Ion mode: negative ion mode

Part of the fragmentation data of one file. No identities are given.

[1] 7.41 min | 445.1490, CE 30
Product m/z | norm. int.
96.860 | 83
125.021 | 100
137.022 | 99
445.149 | 42

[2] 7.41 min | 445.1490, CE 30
Product m/z | norm. int.
96.862 | 89
125.021 | 100
137.021 | 84
445.146 | 94

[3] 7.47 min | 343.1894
Product m/z | norm. int.
343.190 | 100

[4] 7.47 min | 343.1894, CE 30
Product m/z | norm. int.
72.493 | 27
96.859 | 38
207.064 | 99
343.189 | 100

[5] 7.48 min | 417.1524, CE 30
Product m/z | norm. int.
72.354 | 53
96.859 | 100

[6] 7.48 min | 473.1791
Product m/z | norm. int.
417.153 | 100
418.155 | 21
419.157 | 3
473.179 | 37

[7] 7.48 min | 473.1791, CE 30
Product m/z | norm. int.
72.460 | 65
96.863 | 100
111.042 | 86
237.074 | 84

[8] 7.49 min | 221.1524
Product m/z | norm. int.
221.152 | 100

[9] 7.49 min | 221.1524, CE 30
Product m/z | norm. int.
221.152 | 100

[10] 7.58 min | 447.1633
Product m/z | norm. int.
235.095 | 2
239.090 | 65
240.093 | 7
343.189 | 55
344.192 | 12
345.195 | 2
447.164 | 100

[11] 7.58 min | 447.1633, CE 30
Product m/z | norm. int.
239.091 | 100

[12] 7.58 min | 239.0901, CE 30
Product m/z | norm. int.
221.079 | 55
239.090 | 100

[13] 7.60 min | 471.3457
Product m/z | norm. int.
471.346 | 100

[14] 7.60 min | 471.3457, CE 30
Product m/z | norm. int.
471.345 | 100

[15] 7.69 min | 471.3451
Product m/z | norm. int.
461.179 | 12
462.181 | 4
471.345 | 100

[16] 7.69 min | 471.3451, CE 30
Product m/z | norm. int.
471.347 | 100

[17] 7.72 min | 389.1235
Product m/z | norm. int.
243.194 | 1
389.124 | 100

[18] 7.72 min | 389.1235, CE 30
Product m/z | norm. int.
193.047 | 100

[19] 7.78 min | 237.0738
Product m/z | norm. int.
237.074 | 100

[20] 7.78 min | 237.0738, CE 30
Product m/z | norm. int.
123.079 | 13
151.073 | 28
193.085 | 100
237.074 | 14

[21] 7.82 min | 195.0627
Product m/z | norm. int.
195.063 | 100

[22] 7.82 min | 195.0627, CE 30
Product m/z | norm. int.
92.926 | 8
130.990 | 8
151.073 | 66
153.053 | 14
195.063 | 100

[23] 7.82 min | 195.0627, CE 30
Product m/z | norm. int.
130.990 | 7
151.073 | 48
153.053 | 8
195.064 | 100

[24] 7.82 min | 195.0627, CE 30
Product m/z | norm. int.
92.927 | 8
130.990 | 10
151.073 | 50
153.053 | 11
195.064 | 100

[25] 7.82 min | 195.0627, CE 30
Product m/z | norm. int.
130.990 | 9
151.073 | 68
153.053 | 11
195.064 | 100

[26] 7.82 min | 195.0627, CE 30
Product m/z | norm. int.
92.926 | 10
151.073 | 59
153.053 | 9
195.064 | 100

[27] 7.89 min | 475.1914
Product m/z | norm. int.
475.192 | 100

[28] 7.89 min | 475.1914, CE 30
Product m/z | norm. int.
239.092 | 100

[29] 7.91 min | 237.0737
Product m/z | norm. int.
237.074 | 100

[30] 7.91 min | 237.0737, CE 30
Product m/z | norm. int.
123.042 | 14
123.078 | 10
150.066 | 9
151.073 | 24
165.089 | 9
193.085 | 100
237.073 | 19
